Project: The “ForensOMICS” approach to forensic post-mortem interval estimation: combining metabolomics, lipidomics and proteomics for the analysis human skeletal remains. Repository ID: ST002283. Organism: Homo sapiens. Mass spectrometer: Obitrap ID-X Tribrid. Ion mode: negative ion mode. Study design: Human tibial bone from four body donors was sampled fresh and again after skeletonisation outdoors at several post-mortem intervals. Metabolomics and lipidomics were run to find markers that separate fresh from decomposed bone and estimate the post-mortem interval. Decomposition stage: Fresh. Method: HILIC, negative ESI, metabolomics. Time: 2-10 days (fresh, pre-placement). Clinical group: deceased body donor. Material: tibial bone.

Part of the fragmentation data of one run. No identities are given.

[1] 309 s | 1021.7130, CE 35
101.024 | 52
171.101 | 78
207.870 | 86
323.346 | 91
380.118 | 100
458.144 | 100
499.174 | 90

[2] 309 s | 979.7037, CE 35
102.043 | 43
129.096 | 47
130.915 | 55
144.189 | 49
171.993 | 60
686.850 | 75
813.058 | 100
848.246 | 80

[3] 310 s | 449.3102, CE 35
85.965 | 87
204.002 | 84
220.966 | 72
279.107 | 84
285.753 | 100
391.901 | 71
407.378 | 82

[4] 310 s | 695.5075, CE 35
85.122 | 86
88.031 | 79
89.068 | 92
101.924 | 85
117.039 | 77
192.194 | 86
241.850 | 95
301.210 | 98
416.275 | 95
539.740 | 100

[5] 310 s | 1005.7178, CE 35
192.087 | 75
218.913 | 70
244.724 | 85
282.058 | 89
398.481 | 85
407.037 | 90
478.733 | 97
521.864 | 86
869.524 | 95
979.399 | 100

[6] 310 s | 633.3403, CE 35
119.896 | 74
135.069 | 80
172.909 | 93
178.218 | 83
178.926 | 89
203.164 | 100
212.001 | 76
465.695 | 88
471.875 | 89
480.257 | 81

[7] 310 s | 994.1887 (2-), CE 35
158.975 | 16
173.402 | 100
173.411 | 52
258.417 | 12
310.323 | 12
435.796 | 12
1153.302 | 15
1487.712 | 13
1538.529 | 13
1741.118 | 13

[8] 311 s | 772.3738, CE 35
100.933 | 78
110.881 | 16
115.920 | 23
123.844 | 23
158.974 | 72
171.807 | 23
402.177 | 31
462.285 | 67
594.380 | 100
726.477 | 54

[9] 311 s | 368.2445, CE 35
120.943 | 17
127.927 | 16
199.044 | 36
224.076 | 62
264.034 | 21
268.065 | 26
296.096 | 53
322.183 | 16
324.073 | 16
324.092 | 100

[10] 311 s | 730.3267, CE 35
100.934 | 41
115.920 | 19
123.865 | 17
158.975 | 19
389.121 | 17
442.842 | 17
462.288 | 80
552.339 | 63
594.385 | 51
684.435 | 100

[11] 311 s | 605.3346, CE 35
100.933 | 100
115.920 | 72
158.975 | 98
179.925 | 16
202.767 | 15
284.066 | 13
287.275 | 14
402.820 | 15
547.728 | 15

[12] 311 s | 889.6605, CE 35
168.042 | 67
181.123 | 41
284.766 | 44
399.109 | 49
491.325 | 59
699.504 | 100
713.955 | 47
723.776 | 46
811.631 | 81
829.639 | 84

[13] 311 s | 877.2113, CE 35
91.021 | 43
149.009 | 22
165.040 | 74
166.039 | 16
223.027 | 100
224.027 | 33
225.024 | 35
239.058 | 42
240.058 | 18
241.055 | 18

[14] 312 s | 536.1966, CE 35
141.944 | 30
148.849 | 32
149.903 | 30
198.094 | 37
225.998 | 66
304.089 | 37
358.095 | 100
408.421 | 31
490.191 | 69
501.861 | 35

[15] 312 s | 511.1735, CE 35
102.956 | 36
112.985 | 20
238.930 | 22
260.882 | 20
274.057 | 18
306.916 | 21
315.061 | 33
333.071 | 100
343.690 | 19
465.168 | 79

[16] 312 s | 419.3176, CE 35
67.013 | 17
89.024 | 100
148.956 | 30
207.001 | 17
208.160 | 16
283.102 | 16
284.930 | 20
287.855 | 18
334.688 | 19
357.282 | 44

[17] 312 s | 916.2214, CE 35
187.995 | 67
235.084 | 84
316.940 | 72
331.398 | 75
344.010 | 71
468.236 | 94
501.779 | 89
549.276 | 88
665.512 | 100
901.434 | 95

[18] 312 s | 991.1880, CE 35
100.027 | 15
100.933 | 60
115.920 | 100
158.974 | 83
200.846 | 27
391.684 | 24
599.894 | 27
639.916 | 32

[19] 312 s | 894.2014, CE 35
144.859 | 77
206.832 | 79
208.938 | 81
209.184 | 72
225.247 | 81
249.948 | 100
295.767 | 84
314.822 | 92
344.095 | 85
388.412 | 100

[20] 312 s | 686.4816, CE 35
112.985 | 62
178.874 | 49
213.784 | 62
257.746 | 63
301.106 | 59
346.931 | 56
508.326 | 92
544.764 | 57
640.422 | 100

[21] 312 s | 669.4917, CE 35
139.891 | 79
203.872 | 91
205.775 | 86
446.295 | 100
479.477 | 88
634.266 | 87

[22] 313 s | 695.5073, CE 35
86.123 | 75
132.051 | 71
143.153 | 72
258.259 | 78
295.801 | 83
315.083 | 76
325.721 | 92
362.934 | 78
590.900 | 100

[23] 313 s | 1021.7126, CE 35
114.973 | 49
126.158 | 61
133.176 | 52
138.096 | 63
235.183 | 79
279.232 | 100
315.253 | 75
444.717 | 83
805.702 | 93
850.339 | 92

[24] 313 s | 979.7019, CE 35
242.111 | 58
258.005 | 63
338.921 | 66
372.940 | 63
376.967 | 69
447.697 | 92
667.735 | 74
727.615 | 84
815.867 | 100
931.179 | 73

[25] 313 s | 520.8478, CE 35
173.402 | 87
173.412 | 37
248.959 | 100
316.886 | 28
316.946 | 70
384.872 | 55
384.933 | 67
452.860 | 52
452.920 | 36
474.852 | 25

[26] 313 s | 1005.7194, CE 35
123.844 | 62
123.850 | 86
127.031 | 77
131.987 | 73
142.035 | 74
174.194 | 80
186.849 | 98
187.927 | 86
246.033 | 97
257.796 | 100

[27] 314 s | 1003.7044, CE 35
113.259 | 5
138.437 | 5
173.404 | 100
173.413 | 15
185.274 | 5
198.670 | 7
205.120 | 5
250.398 | 6
282.401 | 7
332.288 | 7

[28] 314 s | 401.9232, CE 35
78.053 | 33
129.975 | 100
149.080 | 36
158.159 | 46
290.819 | 38
373.081 | 39

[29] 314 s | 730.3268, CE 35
100.930 | 16
100.934 | 34
115.921 | 26
158.975 | 40
462.288 | 61
488.271 | 13
494.720 | 13
552.338 | 80
594.384 | 61
684.436 | 100

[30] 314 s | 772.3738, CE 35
100.933 | 78
115.920 | 22
158.974 | 73
345.162 | 22
462.283 | 44
510.204 | 19
571.378 | 20
574.981 | 19
594.380 | 100
726.479 | 51

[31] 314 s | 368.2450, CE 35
129.998 | 14
134.146 | 16
156.998 | 25
199.045 | 40
220.159 | 15
224.076 | 85
268.066 | 16
275.876 | 16
296.096 | 66
324.091 | 100

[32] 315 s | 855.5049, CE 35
99.000 | 25
112.878 | 28
112.985 | 100
300.158 | 42
513.207 | 56
659.514 | 70

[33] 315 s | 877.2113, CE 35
91.021 | 37
141.970 | 14
165.040 | 66
173.122 | 17
223.027 | 100
224.029 | 20
225.023 | 20
239.058 | 48
264.707 | 17
583.270 | 17

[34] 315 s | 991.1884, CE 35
100.933 | 100
160.974 | 53
165.852 | 54
225.253 | 58
238.194 | 62
313.879 | 59
315.930 | 77
359.326 | 62
578.638 | 70
775.821 | 70

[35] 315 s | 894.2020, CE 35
175.850 | 88
190.988 | 86
196.781 | 82
427.457 | 93
460.711 | 91
475.439 | 100
731.172 | 94

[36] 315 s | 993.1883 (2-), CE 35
173.402 | 100
173.411 | 64
225.098 | 9
295.015 | 9
416.096 | 11
712.744 | 10
914.358 | 11
1021.141 | 12
1403.262 | 12
1919.072 | 13

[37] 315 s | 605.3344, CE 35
100.933 | 100
115.920 | 81
149.079 | 23
151.807 | 19
158.975 | 72
185.988 | 20
242.895 | 19
288.292 | 19
371.230 | 18
463.534 | 18

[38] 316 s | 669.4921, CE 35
94.019 | 76
118.893 | 81
144.991 | 93
187.986 | 91
230.141 | 82
244.294 | 93
401.768 | 85
480.884 | 97
501.024 | 100
637.742 | 84

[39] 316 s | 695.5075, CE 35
93.074 | 79
147.005 | 77
158.064 | 83
273.144 | 100
567.815 | 83

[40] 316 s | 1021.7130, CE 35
140.044 | 51
142.011 | 70
180.093 | 77
242.997 | 77
275.312 | 79
290.334 | 100
403.930 | 79
465.949 | 95
657.752 | 78
761.383 | 82

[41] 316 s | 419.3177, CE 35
89.024 | 100
108.003 | 15
123.855 | 17
140.044 | 15
148.956 | 31
266.733 | 17
357.282 | 31
375.275 | 22
380.919 | 16

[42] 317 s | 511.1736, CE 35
72.988 | 11
102.957 | 26
112.985 | 17
209.056 | 13
238.929 | 12
292.921 | 12
315.061 | 26
333.072 | 100
452.990 | 12
465.168 | 69

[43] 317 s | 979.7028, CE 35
121.084 | 53
148.121 | 58
172.950 | 76
174.157 | 62
209.079 | 82
366.985 | 100
404.214 | 67
453.996 | 73
486.793 | 76
496.276 | 79

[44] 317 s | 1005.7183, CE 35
193.953 | 66
212.919 | 69
219.872 | 68
253.288 | 76
279.231 | 76
307.330 | 74
341.956 | 81
402.470 | 77
646.758 | 83
895.590 | 100

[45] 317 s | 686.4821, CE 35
89.915 | 34
112.985 | 37
213.201 | 33
245.000 | 37
262.247 | 35
480.295 | 49
508.324 | 100
616.439 | 40
620.503 | 33
640.424 | 94

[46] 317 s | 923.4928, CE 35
112.985 | 100
152.966 | 15
180.972 | 16
248.958 | 24
339.235 | 18
488.896 | 20
569.942 | 17
577.593 | 21
688.785 | 20
732.711 | 18

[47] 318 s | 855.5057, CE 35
112.985 | 100
180.972 | 21
277.225 | 16
326.346 | 16
435.935 | 18
489.517 | 20
493.500 | 20
659.512 | 51
731.914 | 16
852.899 | 16

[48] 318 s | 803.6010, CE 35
96.942 | 22
123.849 | 24
125.096 | 33
192.237 | 40
281.248 | 46
539.357 | 37
637.950 | 35
803.600 | 100

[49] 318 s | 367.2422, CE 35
73.020 | 12
156.997 | 21
183.050 | 19
199.044 | 41
224.076 | 66
234.268 | 15
268.065 | 20
274.239 | 14
296.097 | 59
324.092 | 100

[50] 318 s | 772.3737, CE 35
100.933 | 59
123.907 | 19
158.974 | 54
180.205 | 19
287.832 | 25
402.665 | 22
462.284 | 100
534.788 | 25
594.382 | 93
726.479 | 69

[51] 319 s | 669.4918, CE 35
123.981 | 46
123.986 | 47
141.164 | 33
255.232 | 100
293.211 | 43
487.382 | 36
615.604 | 40

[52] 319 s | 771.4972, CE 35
93.012 | 19
96.959 | 100
120.863 | 27
138.127 | 28
141.864 | 34
155.156 | 33
175.046 | 46
333.988 | 41
479.239 | 45

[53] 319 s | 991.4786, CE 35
112.985 | 100
467.709 | 43
559.901 | 40
826.701 | 45
984.964 | 49

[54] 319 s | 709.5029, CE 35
90.085 | 64
106.972 | 73
193.905 | 70
197.125 | 67
199.204 | 58
216.161 | 67
275.120 | 70
429.056 | 78
660.529 | 100
671.122 | 72

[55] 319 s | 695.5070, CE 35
109.390 | 12
111.035 | 12
112.638 | 12
136.488 | 12
173.401 | 75
173.410 | 100
209.292 | 11
209.410 | 12
281.247 | 15
293.211 | 14

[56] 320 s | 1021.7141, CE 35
123.916 | 78
151.805 | 74
168.950 | 78
247.074 | 93
279.139 | 77
282.964 | 82
326.345 | 89
567.373 | 92
620.344 | 100
699.400 | 96

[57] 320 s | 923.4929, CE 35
106.138 | 22
112.985 | 100
120.869 | 19
120.969 | 19
184.147 | 28
226.177 | 30

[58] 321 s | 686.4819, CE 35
86.942 | 36
116.993 | 34
134.927 | 33
141.157 | 41
159.163 | 34
255.851 | 34
497.419 | 37
508.324 | 94
591.238 | 34
640.422 | 100

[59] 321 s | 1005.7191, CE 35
132.863 | 75
195.974 | 79
240.176 | 87
290.109 | 84
372.944 | 88
483.255 | 100
497.038 | 88
559.433 | 90
896.698 | 97
947.614 | 96

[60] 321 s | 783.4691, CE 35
100.933 | 94
101.134 | 54
115.920 | 56
211.061 | 84
319.173 | 96
423.201 | 91
662.333 | 95
709.780 | 100
